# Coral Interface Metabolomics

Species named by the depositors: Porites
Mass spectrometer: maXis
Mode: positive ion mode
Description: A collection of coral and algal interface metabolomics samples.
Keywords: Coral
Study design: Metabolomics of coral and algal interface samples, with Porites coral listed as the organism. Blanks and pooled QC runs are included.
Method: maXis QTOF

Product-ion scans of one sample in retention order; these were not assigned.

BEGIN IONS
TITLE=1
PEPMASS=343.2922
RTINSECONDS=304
95.076 35
105.021 16
107.075 12
120.079 17
133.091 13
135.071 9
147.099 10
163.062 11
166.085 9
183.166 25
188.953 10
216.085 13
225.108 8
226.216 9
232.933 7
236.074 7
240.224 100
240.270 10
241.024 12
241.222 19
242.229 6
242.923 8
245.006 9
245.081 10
250.847 11
271.163 9
341.265 11
END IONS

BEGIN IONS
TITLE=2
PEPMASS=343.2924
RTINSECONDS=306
81.056 8
105.021 9
118.966 3
123.034 6
125.049 10
142.063 7
157.091 6
164.064 10
165.158 8
167.075 5
170.999 6
183.168 7
184.179 7
188.085 9
203.053 9
207.067 6
226.207 9
228.897 7
235.086 7
239.954 5
240.226 100
241.231 13
242.223 6
242.827 8
243.239 6
281.139 9
282.124 3
308.141 6
319.160 4
END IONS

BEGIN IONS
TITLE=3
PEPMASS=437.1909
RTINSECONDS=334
95.068 8
107.075 19
112.025 17
120.077 10
153.039 12
164.914 9
174.093 13
203.861 12
215.087 8
222.874 11
231.041 14
231.107 9
239.942 12
256.802 16
261.030 13
268.073 11
303.113 13
304.124 9
316.885 9
320.042 8
325.159 11
340.972 8
348.000 14
363.155 12
420.044 13
437.195 100
END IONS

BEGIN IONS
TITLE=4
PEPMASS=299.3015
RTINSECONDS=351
80.936 15
85.038 17
89.943 13
109.084 10
117.014 10
144.995 8
146.011 11
159.109 11
166.939 12
184.112 13
184.868 12
194.865 13
209.005 12
211.947 13
236.169 8
236.233 8
247.030 9
263.974 7
282.273 100
282.311 9
282.341 10
283.046 15
283.230 4
283.278 28
284.158 6
END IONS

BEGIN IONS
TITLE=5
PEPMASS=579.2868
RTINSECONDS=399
138.891 9
149.003 11
164.921 11
195.952 13
206.084 10
213.034 8
224.060 12
243.075 12
245.068 9
257.946 10
270.300 12
301.138 100
302.140 23
303.137 11
307.214 11
310.869 8
313.183 13
314.777 9
319.228 12
324.145 10
353.260 10
354.275 15
361.796 15
361.936 9
371.158 11
372.171 9
390.699 11
394.066 9
485.309 11
501.237 13
519.148 14
522.996 9
532.302 11
540.192 11
551.212 8
571.207 10
END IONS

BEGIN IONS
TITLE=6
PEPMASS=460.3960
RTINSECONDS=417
80.930 7
89.044 8
101.943 7
111.106 7
128.061 7
129.040 7
137.088 8
156.032 8
157.014 5
171.111 6
174.062 9
198.851 8
203.124 7
215.790 9
218.133 8
236.131 8
237.139 7
244.870 6
250.803 7
281.967 5
293.056 9
302.829 5
302.936 8
317.908 5
338.919 6
357.164 7
364.713 7
377.175 6
405.236 5
409.755 6
422.214 6
424.820 4
449.056 5
451.000 6
458.218 7
460.399 100
END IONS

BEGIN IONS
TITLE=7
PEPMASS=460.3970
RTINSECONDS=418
65.076 10
85.010 12
126.018 6
132.882 16
140.897 7
140.982 12
144.101 17
162.100 11
164.915 10
171.069 10
215.099 7
220.016 8
227.057 11
229.897 9
236.156 19
237.151 9
250.879 7
259.135 8
266.856 9
273.144 9
283.836 14
295.085 7
324.707 9
344.154 16
379.240 9
401.161 5
418.127 9
437.184 19
437.213 11
440.495 7
444.454 12
445.226 10
457.210 7
458.192 8
460.397 100
END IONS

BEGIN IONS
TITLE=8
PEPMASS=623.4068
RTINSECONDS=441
80.934 13
121.090 14
135.066 12
161.081 12
174.138 12
208.127 17
234.026 13
260.180 15
262.107 14
282.274 15
284.848 12
285.150 13
295.160 44
297.199 13
312.164 24
321.184 15
346.770 13
353.850 12
356.184 13
384.836 16
385.303 13
387.186 13
477.188 13
509.989 16
517.695 14
520.195 12
531.352 19
532.655 13
535.639 12
537.631 14
567.336 12
580.839 15
605.231 13
605.385 23
605.451 12
623.402 100
END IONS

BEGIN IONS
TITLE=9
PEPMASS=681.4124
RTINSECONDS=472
106.027 8
133.084 7
139.119 8
149.042 7
162.095 7
169.099 7
173.069 7
173.119 7
191.093 9
201.126 9
201.877 9
204.080 7
209.080 8
211.109 9
226.118 10
236.983 7
248.821 7
249.119 8
263.171 7
275.192 8
300.171 7
331.169 7
335.201 8
408.043 7
449.289 13
450.283 7
467.303 7
509.306 7
511.319 7
527.324 15
529.299 7
603.386 17
621.382 11
622.378 15
663.415 15
681.413 100
END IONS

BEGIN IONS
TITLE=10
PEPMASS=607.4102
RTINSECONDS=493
186.909 4
233.027 4
249.075 4
254.817 4
267.146 4
271.154 4
281.146 4
295.177 5
298.176 5
307.109 4
319.086 4
327.158 4
358.789 4
364.163 4
375.086 4
375.236 4
384.847 4
389.309 4
391.241 4
397.280 4
440.390 4
443.910 4
469.305 4
470.999 4
475.310 4
477.150 4
477.263 4
488.651 4
493.184 4
497.262 4
501.317 5
516.348 6
551.344 4
564.166 4
591.404 4
607.411 100
END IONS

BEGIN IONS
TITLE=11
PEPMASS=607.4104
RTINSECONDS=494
123.067 4
140.025 4
175.089 3
193.099 4
198.854 4
230.126 3
296.162 4
301.202 7
335.186 4
337.106 3
338.100 5
348.223 4
350.207 3
354.217 4
364.710 3
372.162 5
388.234 5
411.270 3
427.184 4
468.285 4
471.155 5
487.277 4
497.311 3
498.287 3
501.336 3
515.423 4
516.346 8
517.347 3
527.575 4
572.267 4
577.405 4
581.309 4
589.387 3
592.269 3
605.902 3
607.410 100
END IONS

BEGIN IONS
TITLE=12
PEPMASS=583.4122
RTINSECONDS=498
95.037 32
95.068 26
109.086 24
117.055 28
119.074 30
135.073 38
137.086 46
143.072 30
144.993 30
157.097 31
158.100 25
159.074 29
159.119 27
161.090 37
162.097 28
171.106 34
184.112 45
201.118 25
211.106 25
226.115 27
227.282 29
236.097 28
263.174 31
264.184 25
275.136 32
283.197 30
292.176 32
305.179 34
359.384 25
429.319 28
455.228 33
511.215 38
512.193 39
537.120 27
541.289 25
543.235 100
END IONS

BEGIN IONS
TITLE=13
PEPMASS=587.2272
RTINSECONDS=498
107.079 9
109.084 6
119.040 9
159.114 6
176.064 6
191.176 6
211.097 6
217.881 8
221.129 6
239.127 6
242.001 6
279.127 7
279.206 6
321.227 7
395.294 6
435.843 7
455.212 6
456.223 7
459.202 6
467.193 10
468.174 6
482.208 13
483.213 14
484.212 8
485.225 6
487.277 7
496.185 9
499.602 6
500.208 6
511.211 13
512.213 6
528.208 18
529.196 6
543.249 13
544.247 8
587.232 100
END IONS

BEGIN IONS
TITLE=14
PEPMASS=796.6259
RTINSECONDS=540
86.082 24
115.063 17
121.083 10
159.106 10
175.131 15
184.064 100
185.067 22
186.061 13
198.857 24
216.910 10
254.820 13
271.071 10
312.782 8
337.098 11
338.117 10
349.258 11
358.171 11
370.720 8
376.715 11
483.225 10
490.662 12
522.877 9
530.631 10
531.632 15
531.884 11
547.651 10
584.446 8
602.597 8
609.218 11
687.908 13
692.635 10
739.558 10
782.475 10
785.565 10
794.595 16
796.618 9
END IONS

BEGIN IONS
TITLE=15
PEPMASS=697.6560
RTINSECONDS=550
95.077 6
111.072 5
115.070 7
180.862 5
184.881 5
200.154 5
220.016 8
260.818 6
262.806 5
267.266 5
303.112 6
307.824 6
322.993 5
330.774 6
338.231 5
338.351 5
342.776 7
353.122 5
360.236 6
360.320 100
360.370 17
361.321 37
361.414 5
362.318 5
366.139 5
404.781 5
447.250 5
497.199 6
513.430 5
519.783 6
532.922 7
542.213 6
555.299 7
639.401 5
695.126 5
696.130 6
END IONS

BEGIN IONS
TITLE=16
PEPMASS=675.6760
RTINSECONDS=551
56.047 7
84.067 6
95.072 7
100.063 12
109.085 9
114.079 10
125.082 10
125.121 15
128.096 7
133.091 7
135.106 13
142.111 7
149.123 11
150.125 6
163.135 8
167.132 12
177.155 7
177.176 6
189.076 7
200.852 7
213.194 8
227.243 6
256.273 6
256.819 8
268.249 10
303.303 13
303.349 11
304.302 6
319.928 7
321.309 16
323.320 8
337.098 45
338.107 14
338.339 100
339.341 39
356.176 6
END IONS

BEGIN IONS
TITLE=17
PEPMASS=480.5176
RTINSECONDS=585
116.102 10
165.044 10
179.092 8
184.879 12
190.007 7
218.918 7
228.229 12
229.231 7
239.970 9
242.276 7
243.280 11
254.805 9
256.256 24
256.289 10
257.267 11
263.174 6
265.145 9
268.297 6
273.138 14
285.305 16
297.285 7
300.064 10
323.959 10
337.105 9
338.110 7
356.072 6
362.159 8
403.362 8
415.218 8
419.238 7
436.266 10
438.457 7
441.296 6
475.883 7
477.671 9
480.515 100
END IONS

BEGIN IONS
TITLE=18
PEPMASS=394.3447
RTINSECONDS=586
97.055 6
103.993 6
105.914 7
134.087 75
135.087 15
148.077 8
150.017 9
151.000 5
161.011 6
184.884 16
184.976 11
189.035 8
189.092 7
201.160 7
210.996 8
213.005 12
216.117 6
236.148 6
238.049 8
242.846 6
243.118 7
250.158 8
250.205 7
251.161 9
253.157 7
268.988 6
283.140 9
313.145 8
322.252 7
322.304 7
323.253 17
337.157 9
361.414 6
377.152 7
392.308 7
394.346 100
END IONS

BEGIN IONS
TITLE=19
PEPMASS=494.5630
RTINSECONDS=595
85.085 8
115.065 7
125.060 8
150.997 6
165.092 5
181.081 9
196.858 7
198.855 5
201.063 5
204.074 4
232.053 7
242.269 6
249.149 6
254.037 5
258.815 5
261.065 7
268.300 6
270.314 11
272.920 6
283.300 6
297.270 6
321.126 8
323.139 5
331.124 5
336.040 4
338.102 7
374.031 4
383.171 6
419.232 6
425.016 5
434.983 6
435.149 7
438.235 8
488.321 4
492.569 4
494.562 100
END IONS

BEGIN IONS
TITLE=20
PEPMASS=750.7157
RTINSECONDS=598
133.081 11
140.890 11
177.109 10
190.110 12
254.817 14
256.813 13
258.813 12
272.698 13
273.154 10
313.025 14
333.186 10
356.187 11
370.734 12
371.784 11
372.729 30
374.730 26
376.726 23
378.798 12
389.772 12
401.224 10
423.743 13
424.787 11
425.740 17
427.729 31
428.695 11
429.733 21
430.699 100
432.686 29
471.840 11
481.696 13
481.723 15
486.655 16
486.803 14
488.650 24
490.151 10
720.364 11
END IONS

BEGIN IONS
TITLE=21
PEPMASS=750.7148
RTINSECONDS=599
168.063 12
189.976 11
217.094 13
256.816 17
258.809 17
277.207 11
307.164 13
314.779 15
370.737 22
371.765 12
372.736 29
373.777 16
374.733 47
374.977 11
375.836 11
376.718 16
377.232 12
425.745 12
427.736 20
428.693 27
428.753 11
429.738 14
430.696 100
432.694 51
434.684 15
436.689 12
464.335 11
478.742 12
481.697 15
482.737 21
483.698 13
485.708 11
487.687 15
488.651 26
573.474 13
637.114 14
END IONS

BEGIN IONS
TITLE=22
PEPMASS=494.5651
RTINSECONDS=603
82.926 4
116.862 5
140.054 3
142.910 4
143.062 4
147.003 4
163.063 4
180.102 4
187.034 5
191.105 3
200.853 4
204.154 3
211.040 5
213.005 4
219.198 4
229.138 4
239.143 3
242.273 4
243.286 4
259.171 3
270.307 6
284.199 6
298.345 3
307.103 4
311.122 3
311.217 5
321.267 4
336.297 3
339.132 4
342.104 3
344.232 4
399.801 4
405.373 5
408.377 3
439.062 4
494.563 100
END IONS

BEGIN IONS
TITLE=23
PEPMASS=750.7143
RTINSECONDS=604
80.934 13
111.106 14
197.073 17
256.812 18
258.808 14
258.861 14
260.809 15
264.307 13
306.288 14
344.786 16
357.131 18
364.206 19
370.744 19
372.736 55
372.773 17
373.768 15
374.736 82
376.739 26
378.740 16
394.355 14
425.744 17
425.793 14
427.743 29
428.697 61
429.742 20
430.697 100
431.848 16
432.696 40
434.691 17
483.705 19
485.683 21
488.666 30
488.740 14
489.686 16
503.319 14
691.367 14
END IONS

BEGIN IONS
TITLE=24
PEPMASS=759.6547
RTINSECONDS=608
155.877 28
175.030 35
184.065 40
192.141 33
207.207 39
233.038 30
254.893 27
256.813 34
260.806 28
273.919 29
281.132 37
285.116 31
310.353 26
312.957 27
314.777 40
331.942 26
353.132 26
363.210 35
372.741 63
374.920 30
389.839 39
430.693 86
432.690 73
434.694 28
438.678 31
438.784 26
441.207 27
486.656 43
488.653 62
490.709 34
543.646 30
544.624 28
546.607 92
548.608 100
716.696 26
722.588 31
END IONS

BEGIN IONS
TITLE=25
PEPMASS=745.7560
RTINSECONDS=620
80.941 16
161.071 16
184.064 15
211.043 20
250.178 19
256.816 21
258.812 22
267.836 17
312.780 26
314.775 38
316.773 19
362.814 16
364.824 27
366.820 23
367.783 43
369.775 61
370.741 43
371.776 45
372.736 100
374.733 96
420.785 20
421.827 27
422.264 16
422.784 16
423.745 34
424.778 27
425.741 65
427.304 19
427.737 17
428.695 42
430.694 47
432.705 17
475.780 18
480.746 26
481.698 24
482.746 29
END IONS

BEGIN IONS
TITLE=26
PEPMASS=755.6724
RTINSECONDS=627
216.276 17
239.004 14
254.815 18
256.820 25
306.908 12
312.781 12
315.242 12
323.183 17
330.761 13
344.760 13
357.886 23
370.744 19
372.743 14
374.731 33
376.722 15
380.786 12
383.752 13
398.749 16
429.737 17
430.694 36
432.693 100
434.697 53
436.400 13
483.702 28
485.693 17
486.663 57
487.693 13
488.516 13
488.655 65
490.655 60
528.947 13
543.666 17
544.618 30
545.642 14
546.613 12
752.559 14
END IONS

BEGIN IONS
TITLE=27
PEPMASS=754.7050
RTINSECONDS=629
136.841 11
151.998 10
213.158 13
252.964 11
254.814 13
256.814 36
258.818 14
321.989 11
330.756 11
368.149 11
370.738 11
372.726 29
374.741 14
376.721 11
380.719 11
427.735 11
428.698 20
430.694 100
432.692 93
434.689 41
436.690 14
438.691 14
485.692 30
486.272 13
486.655 53
487.688 14
488.653 49
490.655 63
490.749 12
492.657 20
540.685 12
543.664 15
544.620 16
546.608 14
549.732 11
574.450 10
END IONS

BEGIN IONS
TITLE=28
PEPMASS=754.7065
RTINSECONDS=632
200.847 13
202.861 14
233.018 14
254.818 25
256.815 22
259.123 14
341.118 12
370.740 19
372.738 27
374.736 44
376.807 13
378.732 12
382.790 12
383.907 12
424.779 13
427.737 14
428.695 19
429.734 18
430.691 48
431.721 20
432.693 100
434.691 53
464.190 14
483.695 17
484.740 12
485.689 20
486.656 46
487.685 17
488.651 77
491.685 13
517.333 12
541.657 12
544.644 12
551.366 15
573.370 12
640.175 13
END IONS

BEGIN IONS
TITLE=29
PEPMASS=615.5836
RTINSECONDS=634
80.936 13
117.079 12
124.073 16
125.056 11
132.981 12
137.047 13
138.889 13
165.934 10
166.096 18
167.024 15
190.051 10
195.008 14
202.844 13
205.042 13
211.035 12
219.236 16
233.022 16
237.109 11
254.813 12
256.258 13
295.065 12
312.773 14
316.762 13
327.166 14
351.075 10
368.979 11
374.960 11
439.187 12
469.375 12
492.656 10
515.492 11
544.393 11
604.549 11
612.410 19
613.571 10
615.583 100
END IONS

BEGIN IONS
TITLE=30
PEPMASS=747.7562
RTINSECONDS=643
234.014 16
256.822 23
258.818 29
310.770 17
314.774 31
316.774 21
339.288 24
363.063 17
365.789 17
367.783 17
369.778 35
370.739 61
372.735 100
374.731 59
374.774 30
376.729 61
378.720 17
422.773 19
423.750 19
425.736 24
427.734 36
428.698 54
429.731 22
430.691 51
431.732 23
432.684 43
473.790 16
477.775 30
478.741 22
479.785 26
480.751 36
482.724 53
483.692 27
510.548 17
511.835 18
543.791 17
END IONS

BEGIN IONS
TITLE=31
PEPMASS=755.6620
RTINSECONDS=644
184.149 12
190.116 12
198.854 21
235.812 12
254.822 16
256.813 37
258.150 12
273.815 12
287.269 13
350.124 12
353.416 14
370.742 19
372.731 20
374.732 30
376.725 15
401.172 16
428.694 20
429.731 16
430.697 26
432.689 86
434.691 71
436.683 19
470.908 12
485.696 18
486.654 24
487.694 17
488.658 83
490.652 100
491.694 16
516.619 16
522.900 12
541.652 19
542.694 18
543.806 13
544.613 17
546.603 22
END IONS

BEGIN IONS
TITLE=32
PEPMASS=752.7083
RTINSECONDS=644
175.944 15
184.068 16
193.110 16
200.848 19
254.822 19
256.817 28
275.073 15
325.785 19
370.738 29
372.734 39
373.756 18
374.735 43
376.733 20
378.723 18
390.262 16
407.267 16
427.735 22
428.697 74
429.732 23
430.691 54
430.793 17
431.747 19
432.695 100
434.693 47
436.683 15
483.700 21
485.704 29
486.657 31
487.693 20
488.656 68
489.666 17
490.650 27
537.732 15
538.695 20
541.658 23
544.612 18
END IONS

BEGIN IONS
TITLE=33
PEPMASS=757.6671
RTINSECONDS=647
101.048 14
124.077 13
147.046 13
190.102 14
198.848 13
200.846 12
203.889 12
254.816 29
256.816 33
258.810 31
282.090 13
314.776 13
333.799 13
336.883 15
353.181 16
355.823 14
370.741 26
372.735 21
374.731 19
376.734 12
382.731 13
421.152 14
428.699 17
430.700 59
432.693 54
434.688 32
443.704 13
485.704 30
486.666 22
488.653 57
489.685 17
490.650 100
544.616 31
546.612 28
548.607 25
628.912 14
END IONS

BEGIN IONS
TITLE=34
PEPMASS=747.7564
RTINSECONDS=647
196.858 17
198.848 15
211.039 11
233.166 12
256.827 11
258.802 12
285.096 12
312.781 23
314.771 27
316.776 19
343.158 11
367.777 15
369.774 24
370.741 35
372.735 100
372.786 17
374.731 53
376.727 33
423.727 27
423.840 12
424.775 12
425.742 16
427.732 18
428.697 48
429.733 27
430.690 39
432.691 35
432.759 12
458.264 11
476.749 14
480.732 31
482.733 24
483.695 19
486.656 15
519.111 14
549.164 12
END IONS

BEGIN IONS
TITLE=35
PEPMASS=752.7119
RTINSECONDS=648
100.097 15
124.075 14
138.891 15
196.859 24
249.150 16
254.815 23
256.814 24
290.161 16
302.811 14
314.726 16
314.772 33
316.777 21
370.738 24
372.732 57
374.732 62
376.731 27
378.724 29
424.316 15
425.736 16
427.736 36
428.694 51
429.731 24
430.696 100
432.692 69
434.687 31
452.221 14
483.699 24
485.703 44
486.667 48
487.691 32
488.655 55
488.726 15
489.082 16
489.683 16
490.655 24
541.663 21
END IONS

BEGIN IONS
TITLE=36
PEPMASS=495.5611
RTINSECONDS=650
80.936 15
103.999 11
123.034 10
142.900 15
148.007 18
151.070 13
184.098 12
196.875 12
197.014 14
200.847 14
202.852 10
203.053 16
223.088 13
228.215 17
235.120 16
241.157 11
242.272 12
245.075 13
256.820 10
268.303 16
270.274 11
270.306 9
290.781 11
309.122 11
319.121 10
351.290 13
363.196 10
371.150 16
411.923 8
460.992 15
461.240 13
475.848 10
480.359 13
489.394 10
493.225 11
495.563 100
END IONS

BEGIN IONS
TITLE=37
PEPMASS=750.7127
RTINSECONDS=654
80.936 8
117.046 7
196.855 12
198.854 13
233.169 8
254.813 23
256.817 22
371.777 10
372.733 37
374.729 31
376.727 14
378.740 10
399.248 8
422.798 7
425.739 18
427.741 23
428.693 30
429.734 16
430.697 100
431.730 13
432.260 7
432.689 43
434.705 22
465.008 8
481.700 13
482.339 8
483.699 16
485.690 21
486.652 17
487.678 9
487.705 10
488.308 8
488.656 10
490.654 10
706.437 9
748.612 8
END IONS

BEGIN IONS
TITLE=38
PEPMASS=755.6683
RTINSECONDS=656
82.931 14
200.855 14
229.099 13
238.089 14
238.994 11
254.820 54
256.824 13
312.810 11
314.774 18
319.149 12
336.008 12
351.219 12
370.741 29
372.735 27
374.733 18
427.216 14
428.691 26
430.700 79
431.729 15
432.691 70
434.693 80
436.687 30
440.514 12
456.840 12
483.562 12
485.697 41
486.654 26
487.701 26
488.652 100
490.713 15
538.711 13
541.656 13
543.664 19
544.614 23
546.615 20
548.605 14
END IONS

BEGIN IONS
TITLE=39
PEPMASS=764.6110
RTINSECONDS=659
96.906 12
107.077 15
200.848 17
208.883 13
233.005 14
239.058 16
247.076 18
254.818 41
256.813 25
283.168 16
287.120 18
312.772 33
314.772 17
316.784 15
370.746 21
372.733 31
374.731 29
388.705 14
390.704 18
392.896 13
422.763 18
430.694 31
432.686 36
434.691 24
491.434 14
492.652 30
546.610 24
548.610 100
550.606 56
550.672 15
552.609 26
592.526 13
604.573 24
606.559 21
608.546 16
622.555 16
END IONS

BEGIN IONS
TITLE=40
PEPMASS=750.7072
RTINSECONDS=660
180.028 16
181.070 13
232.071 15
254.813 23
256.814 30
316.770 14
369.779 18
370.726 20
371.771 31
372.733 47
374.727 54
376.729 29
378.722 13
402.247 14
420.792 13
425.735 25
426.772 13
427.736 23
428.701 65
429.734 47
430.697 96
431.736 21
432.690 100
434.683 44
434.746 16
457.697 16
478.732 26
480.739 37
481.705 13
482.734 18
483.698 17
485.703 37
486.655 43
488.652 58
534.683 14
541.670 15
END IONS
